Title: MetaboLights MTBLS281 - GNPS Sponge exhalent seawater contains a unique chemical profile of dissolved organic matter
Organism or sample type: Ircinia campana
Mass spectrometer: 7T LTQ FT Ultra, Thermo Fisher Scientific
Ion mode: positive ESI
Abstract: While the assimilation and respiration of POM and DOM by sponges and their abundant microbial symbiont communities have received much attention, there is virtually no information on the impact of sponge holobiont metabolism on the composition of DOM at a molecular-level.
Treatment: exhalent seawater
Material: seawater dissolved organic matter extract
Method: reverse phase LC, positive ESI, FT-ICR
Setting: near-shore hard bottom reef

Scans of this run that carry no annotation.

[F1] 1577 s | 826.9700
283.229; 39 | 360.208; 15 | 366.227; 15 | 389.288; 13 | 453.010; 30
458.178; 17 | 462.041; 14 | 468.249; 27 | 486.952; 13 | 488.655; 15
494.287; 58 | 506.160; 26 | 507.406; 39 | 512.034; 17 | 517.034; 20
595.283; 19 | 619.493; 13 | 655.002; 25 | 685.449; 20 | 699.374; 13
705.227; 24 | 707.648; 59 | 708.323; 24 | 714.507; 12 | 725.233; 32
744.009; 15 | 746.506; 25 | 767.176; 23 | 779.952; 18 | 781.209; 12
781.955; 16 | 782.776; 50 | 783.518; 32 | 798.455; 18 | 808.095; 47
809.219; 100

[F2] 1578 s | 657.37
188.801; 11 | 207.079; 7 | 267.000; 8 | 275.947; 9 | 297.161; 12
309.178; 7 | 319.209; 4 | 349.179; 8 | 382.114; 4 | 428.218; 14
444.324; 8 | 449.144; 9 | 472.367; 5 | 481.161; 4 | 493.337; 6
502.413; 10 | 529.482; 10 | 530.449; 6 | 537.581; 6 | 569.445; 5
575.469; 15 | 589.451; 4 | 596.219; 4 | 596.992; 9 | 599.159; 12
610.836; 14 | 613.399; 35 | 620.932; 11 | 621.452; 4 | 629.078; 10
638.503; 7 | 639.455; 100 | 642.170; 23

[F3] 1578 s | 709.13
332.240; 13 | 356.128; 21 | 363.039; 23 | 372.225; 18 | 386.341; 14
419.307; 18 | 431.347; 13 | 435.405; 17 | 437.292; 13 | 442.056; 24
447.006; 13 | 490.242; 26 | 508.432; 25 | 529.618; 13 | 549.072; 19
551.226; 13 | 567.655; 38 | 579.288; 15 | 581.415; 21 | 591.053; 31
593.437; 14 | 604.260; 19 | 618.444; 35 | 622.460; 26 | 624.530; 13
625.443; 30 | 627.247; 58 | 635.536; 15 | 648.112; 37 | 649.270; 58
650.346; 29 | 665.272; 21 | 676.571; 18 | 681.458; 25 | 690.676; 72
691.425; 100

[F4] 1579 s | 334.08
146.141; 5 | 196.152; 7 | 210.197; 6 | 224.099; 9 | 260.106; 5
263.122; 8 | 271.058; 9 | 272.240; 24 | 273.134; 8 | 274.308; 5
275.219; 11 | 280.351; 6 | 287.165; 12 | 288.078; 16 | 289.271; 25
290.169; 14 | 291.003; 9 | 298.014; 8 | 301.231; 5 | 302.114; 14
305.263; 16 | 306.095; 32 | 307.137; 8 | 315.144; 70 | 316.090; 100
317.069; 20

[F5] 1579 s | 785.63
360.207; 11 | 367.397; 15 | 385.929; 9 | 389.281; 12 | 409.108; 17
410.408; 13 | 417.236; 9 | 428.952; 12 | 437.257; 16 | 461.867; 9
462.974; 12 | 465.033; 22 | 474.276; 29 | 474.925; 15 | 489.009; 18
521.318; 19 | 543.329; 32 | 595.294; 9 | 657.200; 11 | 665.202; 12
669.212; 26 | 683.317; 17 | 700.997; 18 | 704.859; 40 | 726.348; 23
727.375; 30 | 731.130; 16 | 741.427; 10 | 743.156; 12 | 747.702; 9
748.258; 12 | 753.701; 12 | 765.920; 14 | 767.276; 100 | 767.795; 34
768.449; 16

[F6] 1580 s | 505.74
211.174; 6 | 270.993; 8 | 273.315; 16 | 321.353; 13 | 325.123; 9
339.149; 6 | 343.296; 7 | 355.117; 6 | 359.185; 6 | 361.020; 18
371.080; 10 | 377.463; 15 | 385.141; 8 | 389.242; 8 | 413.116; 6
431.265; 9 | 433.266; 6 | 434.328; 7 | 437.233; 14 | 442.168; 8
445.282; 10 | 446.402; 9 | 447.183; 11 | 449.060; 7 | 453.307; 6
459.098; 9 | 460.433; 10 | 461.351; 16 | 462.273; 10 | 463.924; 7
469.257; 24 | 478.928; 7 | 487.115; 100 | 488.231; 76 | 489.221; 15
491.082; 6

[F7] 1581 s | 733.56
265.034; 14 | 313.134; 37 | 340.120; 25 | 372.091; 33 | 376.184; 41
386.790; 14 | 400.367; 9 | 410.443; 10 | 413.175; 40 | 421.870; 9
435.113; 11 | 438.192; 9 | 471.234; 30 | 494.458; 10 | 495.362; 10
502.323; 12 | 509.233; 12 | 515.450; 13 | 526.037; 15 | 531.113; 9
551.077; 17 | 558.145; 18 | 563.216; 10 | 581.325; 20 | 635.238; 16
661.360; 9 | 665.738; 51 | 667.469; 21 | 682.787; 18 | 689.606; 24
696.959; 39 | 697.556; 17 | 698.390; 41 | 705.336; 15 | 715.115; 100
715.800; 15

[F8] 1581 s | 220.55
83.927; 5 | 114.098; 6 | 120.057; 4 | 122.045; 9 | 124.959; 8
132.131; 11 | 135.921; 6 | 136.977; 6 | 146.961; 5 | 147.991; 11
150.164; 20 | 151.099; 7 | 160.083; 10 | 161.075; 9 | 162.131; 13
163.055; 12 | 164.106; 5 | 165.196; 9 | 174.110; 6 | 175.087; 8
176.069; 33 | 177.096; 31 | 178.071; 25 | 179.035; 38 | 180.125; 5
187.022; 6 | 189.199; 13 | 190.180; 6 | 192.105; 37 | 193.092; 18
202.044; 76 | 203.074; 100 | 204.079; 41 | 205.054; 11 | 206.065; 7

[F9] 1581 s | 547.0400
169.110; 9 | 188.064; 11 | 255.083; 11 | 301.327; 12 | 322.300; 14
330.985; 13 | 345.058; 9 | 356.315; 12 | 386.056; 27 | 401.112; 16
417.200; 10 | 436.362; 16 | 445.861; 28 | 447.460; 20 | 449.157; 12
461.248; 19 | 477.132; 14 | 479.076; 12 | 483.409; 9 | 486.512; 40
488.235; 29 | 490.058; 13 | 500.929; 33 | 502.396; 59 | 503.282; 28
504.215; 11 | 509.067; 18 | 510.322; 17 | 511.118; 33 | 515.195; 11
517.730; 12 | 519.183; 28 | 528.219; 59 | 529.116; 100 | 529.826; 10
538.818; 12

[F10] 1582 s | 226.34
107.001; 6 | 124.115; 5 | 156.185; 5 | 158.935; 21 | 165.006; 8
166.185; 7 | 166.978; 19 | 168.170; 11 | 169.972; 21 | 171.928; 5
180.143; 14 | 180.970; 5 | 184.103; 21 | 185.018; 19 | 189.986; 8
194.188; 5 | 196.112; 5 | 197.907; 16 | 207.986; 100 | 209.137; 30
211.114; 6 | 212.143; 22

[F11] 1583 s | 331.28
272.035; 5 | 285.294; 7 | 288.257; 5 | 295.143; 7 | 303.050; 5
304.105; 4 | 313.144; 100 | 314.110; 14

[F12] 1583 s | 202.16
94.946; 4 | 96.899; 7 | 105.907; 7 | 115.038; 5 | 119.893; 7
124.913; 8 | 125.988; 10 | 129.846; 7 | 132.975; 10 | 135.948; 6
139.955; 4 | 142.030; 21 | 143.105; 8 | 146.087; 62 | 147.111; 6
153.128; 4 | 156.056; 13 | 158.195; 13 | 159.076; 15 | 160.143; 44
161.166; 52 | 162.166; 4 | 166.165; 5 | 170.195; 15 | 170.895; 16
174.135; 100 | 175.069; 85 | 182.201; 8 | 184.010; 93 | 185.164; 22
187.073; 86 | 188.051; 39

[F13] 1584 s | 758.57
359.062; 24 | 410.274; 58 | 436.041; 23 | 444.283; 23 | 486.080; 26
499.514; 33 | 507.057; 29 | 517.727; 30 | 557.685; 26 | 569.019; 24
597.395; 38 | 604.019; 30 | 609.205; 23 | 617.198; 25 | 639.202; 31
642.495; 25 | 643.175; 31 | 657.339; 22 | 676.154; 32 | 678.484; 63
679.266; 28 | 681.251; 43 | 695.336; 43 | 697.031; 30 | 701.159; 40
704.652; 49 | 712.346; 84 | 713.645; 21 | 715.120; 79 | 716.323; 29
720.805; 25 | 722.111; 100 | 728.467; 47 | 730.239; 67 | 740.530; 73
741.349; 62

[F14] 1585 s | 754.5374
571.299; 15 | 571.843; 4 | 652.496; 4 | 695.319; 100 | 697.339; 5
723.073; 5 | 736.364; 5 | 737.377; 9

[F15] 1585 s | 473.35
413.286; 100 | 414.142; 6 | 426.945; 5 | 429.221; 7 | 430.088; 5
431.178; 94 | 454.244; 14 | 455.225; 30 | 456.222; 6

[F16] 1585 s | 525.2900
249.198; 4 | 258.320; 3 | 293.274; 3 | 304.334; 4 | 323.862; 3
330.310; 3 | 332.021; 4 | 338.256; 2 | 358.267; 2 | 367.300; 3
382.324; 4 | 385.196; 3 | 412.298; 3 | 419.367; 3 | 426.458; 2
453.297; 2 | 455.412; 2 | 457.238; 4 | 463.327; 5 | 464.111; 3
465.323; 2 | 467.051; 5 | 478.865; 5 | 481.199; 16 | 482.233; 4
483.242; 5 | 489.303; 5 | 493.410; 2 | 496.527; 2 | 497.233; 3
498.336; 6 | 499.353; 3 | 507.101; 17 | 508.277; 2 | 510.065; 2
525.282; 100

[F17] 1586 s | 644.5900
258.068; 13 | 286.927; 12 | 313.259; 18 | 337.933; 22 | 339.158; 38
343.217; 33 | 357.334; 19 | 365.212; 16 | 381.183; 23 | 386.087; 24
389.282; 31 | 410.307; 13 | 413.486; 20 | 417.664; 14 | 430.910; 25
462.388; 14 | 467.297; 19 | 483.194; 24 | 485.357; 25 | 500.421; 18
557.419; 18 | 564.606; 34 | 566.119; 32 | 583.249; 20 | 583.784; 15
590.569; 27 | 598.951; 65 | 600.360; 33 | 602.942; 27 | 606.182; 13
607.878; 20 | 608.642; 100 | 612.463; 21 | 617.309; 33 | 626.289; 74
627.466; 87

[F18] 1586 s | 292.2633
219.151; 100 | 232.075; 4 | 234.190; 5 | 246.263; 6 | 247.095; 8
248.192; 4 | 264.178; 8 | 274.097; 36 | 275.140; 18

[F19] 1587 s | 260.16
150.052; 11 | 160.110; 5 | 164.070; 9 | 166.146; 4 | 173.105; 11
176.013; 7 | 187.220; 6 | 188.002; 11 | 189.152; 4 | 199.171; 8
200.219; 23 | 201.051; 13 | 202.178; 11 | 203.110; 10 | 204.159; 8
214.174; 18 | 215.077; 14 | 216.087; 22 | 217.108; 23 | 218.157; 15
219.091; 16 | 231.161; 13 | 232.131; 37 | 241.135; 15 | 242.086; 100
243.164; 26 | 244.115; 20 | 245.140; 7

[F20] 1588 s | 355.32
291.164; 5 | 293.240; 4 | 295.102; 11 | 296.188; 9 | 310.136; 5
311.171; 7 | 312.258; 11 | 313.223; 100 | 314.260; 93 | 319.267; 6
327.202; 6 | 328.160; 5 | 331.047; 36 | 332.046; 23 | 337.105; 32
338.206; 18

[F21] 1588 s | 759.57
223.170; 22 | 326.367; 53 | 415.002; 23 | 419.134; 54 | 423.254; 27
444.361; 42 | 445.338; 15 | 455.375; 51 | 461.471; 23 | 475.114; 42
478.665; 25 | 484.058; 24 | 485.467; 51 | 511.904; 15 | 597.095; 36
609.070; 25 | 609.573; 19 | 611.229; 62 | 616.735; 23 | 624.209; 15
631.646; 36 | 639.019; 31 | 639.597; 30 | 648.830; 17 | 657.397; 25
677.309; 25 | 687.448; 23 | 696.370; 22 | 701.569; 67 | 702.974; 26
709.333; 27 | 715.466; 43 | 723.028; 16 | 726.752; 26 | 740.410; 23
741.414; 100

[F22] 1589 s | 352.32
293.070; 7 | 294.240; 6 | 306.192; 10 | 307.076; 4 | 308.149; 8
309.155; 7 | 310.195; 8 | 316.234; 7 | 317.225; 8 | 324.183; 13
334.154; 40 | 335.238; 100

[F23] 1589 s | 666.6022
299.019; 41 | 314.804; 24 | 315.957; 32 | 325.067; 20 | 336.281; 18
341.231; 24 | 343.090; 23 | 369.387; 37 | 371.175; 21 | 388.463; 24
408.006; 18 | 464.158; 24 | 477.432; 46 | 478.289; 27 | 483.391; 34
492.199; 21 | 506.306; 18 | 507.113; 23 | 521.509; 21 | 539.433; 22
549.762; 18 | 586.284; 34 | 602.254; 53 | 603.480; 27 | 606.023; 36
609.474; 33 | 621.160; 25 | 622.391; 32 | 625.366; 32 | 630.296; 100
631.252; 38 | 639.433; 56 | 648.062; 70 | 648.756; 25 | 649.358; 85
657.002; 18

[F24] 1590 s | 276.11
133.111; 6 | 138.025; 16 | 150.048; 6 | 161.085; 11 | 167.957; 5
173.023; 4 | 177.084; 6 | 182.041; 7 | 189.182; 6 | 191.203; 7
194.120; 6 | 198.933; 4 | 205.022; 4 | 205.855; 5 | 214.035; 7
215.976; 13 | 217.198; 17 | 219.087; 6 | 219.968; 4 | 229.166; 5
230.151; 13 | 231.022; 6 | 232.091; 17 | 234.273; 22 | 240.097; 10
244.975; 12 | 247.262; 5 | 248.194; 23 | 253.728; 4 | 257.199; 13
258.140; 100 | 259.165; 7

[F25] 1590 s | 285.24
217.215; 15 | 225.088; 7 | 235.222; 35 | 240.263; 7 | 241.271; 4
242.087; 7 | 243.139; 11 | 249.074; 5 | 253.113; 17 | 257.211; 14
267.109; 100 | 267.968; 13 | 270.109; 6

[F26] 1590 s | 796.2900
332.356; 46 | 411.424; 21 | 447.804; 35 | 461.825; 43 | 465.280; 25
480.326; 27 | 509.123; 19 | 516.244; 24 | 531.985; 21 | 541.492; 45
544.455; 36 | 546.790; 19 | 583.866; 19 | 592.871; 39 | 595.427; 34
611.254; 40 | 612.526; 65 | 635.512; 63 | 636.263; 29 | 650.360; 19
651.947; 22 | 701.738; 30 | 706.044; 100 | 716.529; 21 | 733.255; 22
737.519; 43 | 738.083; 42 | 740.004; 37 | 749.655; 43 | 750.489; 42
752.140; 41 | 760.557; 31 | 768.351; 34 | 777.612; 88 | 778.187; 79
778.846; 61

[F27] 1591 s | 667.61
265.223; 12 | 275.157; 12 | 326.065; 13 | 328.972; 13 | 333.117; 13
344.250; 39 | 379.039; 11 | 381.175; 14 | 406.137; 13 | 409.152; 16
411.238; 20 | 445.137; 16 | 449.247; 13 | 455.139; 26 | 477.373; 11
511.236; 15 | 521.082; 15 | 522.309; 29 | 554.280; 28 | 563.156; 12
569.632; 13 | 578.966; 33 | 589.409; 21 | 593.661; 14 | 598.821; 30
607.154; 17 | 607.978; 12 | 610.496; 15 | 623.203; 34 | 631.323; 61
636.299; 11 | 638.250; 20 | 640.196; 21 | 649.164; 100 | 650.325; 12
657.915; 29

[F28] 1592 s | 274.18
160.084; 3 | 161.152; 5 | 174.112; 7 | 186.073; 4 | 188.946; 3
196.142; 5 | 199.250; 4 | 200.140; 3 | 202.204; 3 | 204.179; 5
212.071; 3 | 214.168; 15 | 215.187; 4 | 216.096; 12 | 216.810; 5
228.074; 8 | 229.129; 12 | 229.993; 12 | 230.968; 9 | 232.112; 19
233.252; 3 | 245.041; 5 | 246.087; 20 | 256.021; 64 | 257.092; 22
259.200; 4 | 260.113; 3 | 274.178; 100

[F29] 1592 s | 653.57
216.086; 6 | 279.919; 6 | 321.209; 9 | 337.318; 23 | 338.299; 8
348.257; 7 | 360.090; 6 | 362.340; 6 | 368.975; 12 | 371.030; 9
373.262; 6 | 407.329; 9 | 419.505; 7 | 433.093; 6 | 435.375; 9
450.380; 10 | 486.401; 10 | 491.104; 14 | 501.495; 7 | 533.142; 7
537.012; 6 | 547.252; 7 | 551.326; 9 | 553.568; 18 | 556.494; 13
571.954; 14 | 574.737; 7 | 581.158; 8 | 593.253; 19 | 609.299; 26
612.043; 12 | 617.192; 23 | 624.008; 9 | 625.330; 42 | 635.188; 100
636.271; 29

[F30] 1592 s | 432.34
218.190; 4 | 345.149; 4 | 372.220; 4 | 386.195; 5 | 387.205; 6
388.219; 8 | 389.214; 9 | 390.180; 5 | 391.288; 38 | 396.313; 7
397.082; 4 | 404.286; 6 | 409.042; 12 | 414.286; 100 | 415.185; 25

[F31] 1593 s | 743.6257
343.198; 13 | 388.164; 8 | 391.427; 12 | 404.803; 16 | 419.410; 7
424.023; 23 | 425.103; 16 | 441.242; 8 | 479.285; 8 | 482.324; 12
487.388; 9 | 489.144; 12 | 490.348; 11 | 493.313; 9 | 508.303; 8
526.119; 17 | 543.266; 8 | 548.008; 8 | 553.338; 9 | 565.382; 11
568.899; 9 | 603.248; 10 | 606.903; 10 | 615.349; 29 | 623.434; 29
660.512; 9 | 666.392; 15 | 680.590; 7 | 683.304; 9 | 685.153; 23
701.589; 8 | 707.286; 40 | 710.953; 8 | 715.176; 16 | 725.257; 100
726.447; 11

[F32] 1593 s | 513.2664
228.289; 33 | 241.085; 16 | 295.175; 36 | 296.109; 16 | 305.249; 7
311.361; 20 | 312.014; 7 | 360.325; 10 | 385.361; 15 | 395.306; 7
402.990; 9 | 414.088; 7 | 422.906; 7 | 425.365; 14 | 440.657; 7
441.180; 100 | 442.116; 8 | 445.044; 8 | 449.156; 7 | 452.346; 22
453.352; 16 | 455.122; 14 | 457.149; 12 | 466.925; 15 | 467.680; 15
469.296; 28 | 470.228; 11 | 471.394; 9 | 476.472; 12 | 477.323; 13
481.482; 8 | 483.584; 8 | 485.168; 24 | 494.502; 43 | 495.287; 59
496.182; 19

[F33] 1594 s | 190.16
111.052; 7 | 120.065; 32 | 121.146; 15 | 121.983; 6 | 124.146; 5
132.831; 11 | 134.132; 24 | 137.003; 6 | 144.827; 27 | 146.040; 32
147.113; 7 | 147.942; 39 | 148.958; 100 | 161.199; 21 | 162.043; 50
162.930; 13 | 172.025; 94 | 173.036; 74 | 174.129; 9 | 175.161; 33
176.150; 8

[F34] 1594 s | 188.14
60.037; 6 | 84.035; 42 | 110.125; 4 | 111.082; 8 | 116.088; 4
118.025; 9 | 125.988; 55 | 128.035; 6 | 128.976; 18 | 132.141; 7
146.012; 40 | 147.110; 5 | 154.989; 4 | 155.997; 7 | 158.092; 5
160.088; 28 | 161.035; 7 | 169.979; 100 | 171.077; 8 | 173.052; 27

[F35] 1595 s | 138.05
56.087; 5 | 69.008; 9 | 81.874; 7 | 95.873; 100 | 109.914; 77
111.042; 17 | 120.069; 24 | 121.128; 17 | 122.988; 14

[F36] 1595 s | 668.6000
309.915; 12 | 315.954; 16 | 360.384; 23 | 361.306; 12 | 369.295; 25
376.077; 17 | 393.416; 15 | 418.298; 12 | 492.191; 22 | 506.320; 12
510.176; 16 | 526.257; 10 | 528.625; 16 | 539.253; 19 | 541.466; 11
568.266; 15 | 583.255; 10 | 588.792; 19 | 590.368; 10 | 591.023; 15
592.521; 36 | 599.940; 18 | 608.256; 10 | 611.551; 23 | 621.634; 17
623.270; 16 | 623.967; 13 | 625.103; 28 | 625.667; 15 | 627.137; 28
629.853; 41 | 632.402; 15 | 633.293; 11 | 650.206; 74 | 650.829; 20
651.431; 100

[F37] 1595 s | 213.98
84.064; 9 | 95.043; 6 | 110.061; 25 | 112.957; 12 | 114.066; 8
121.073; 8 | 124.067; 7 | 127.970; 10 | 131.168; 4 | 132.096; 5
141.003; 9 | 144.969; 9 | 154.185; 24 | 155.131; 6 | 156.124; 10
158.083; 29 | 163.907; 4 | 167.955; 22 | 168.980; 17 | 169.986; 31
171.116; 27 | 172.118; 37 | 172.875; 100 | 177.219; 7 | 178.148; 5
181.154; 13 | 182.065; 4 | 184.144; 5 | 185.112; 41 | 186.062; 29
195.038; 47 | 196.023; 80 | 196.972; 26 | 198.068; 14 | 199.126; 25
210.871; 5

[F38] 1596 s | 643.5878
278.135; 16 | 336.249; 9 | 342.078; 12 | 377.142; 11 | 392.351; 11
431.205; 20 | 436.308; 10 | 444.455; 12 | 463.301; 11 | 494.138; 12
495.758; 14 | 497.136; 11 | 515.368; 10 | 516.602; 12 | 520.075; 15
526.451; 9 | 529.389; 10 | 535.496; 11 | 540.929; 13 | 546.391; 10
554.444; 10 | 560.636; 14 | 574.872; 27 | 582.309; 26 | 584.303; 22
585.004; 15 | 586.368; 26 | 595.481; 11 | 597.141; 16 | 598.359; 27
600.303; 14 | 607.551; 32 | 612.392; 17 | 624.961; 100 | 625.673; 26
626.305; 74

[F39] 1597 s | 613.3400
206.795; 9 | 231.179; 11 | 327.230; 11 | 330.143; 11 | 334.981; 10
338.067; 8 | 339.231; 9 | 343.167; 10 | 394.142; 8 | 399.154; 9
413.403; 11 | 416.985; 8 | 419.412; 13 | 429.198; 9 | 436.848; 10
437.392; 7 | 438.034; 8 | 471.232; 9 | 481.168; 13 | 509.903; 13
511.286; 10 | 515.482; 15 | 524.991; 17 | 531.687; 11 | 545.144; 9
553.167; 23 | 555.144; 9 | 559.294; 10 | 567.164; 16 | 569.414; 29
570.210; 8 | 571.043; 7 | 577.236; 27 | 584.351; 10 | 595.174; 100
596.514; 13

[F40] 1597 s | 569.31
236.219; 8 | 276.226; 8 | 324.040; 8 | 330.949; 20 | 333.022; 11
366.247; 16 | 369.249; 11 | 413.055; 18 | 415.299; 10 | 441.298; 10
445.011; 8 | 467.451; 9 | 472.238; 9 | 481.239; 14 | 481.851; 9
487.441; 15 | 488.174; 11 | 494.712; 12 | 497.294; 44 | 500.817; 10
508.397; 11 | 510.143; 16 | 511.245; 43 | 513.016; 16 | 520.939; 14
523.174; 41 | 524.275; 18 | 525.061; 19 | 526.162; 20 | 533.351; 12
538.132; 18 | 542.409; 12 | 549.964; 27 | 550.677; 21 | 551.318; 100
552.362; 64
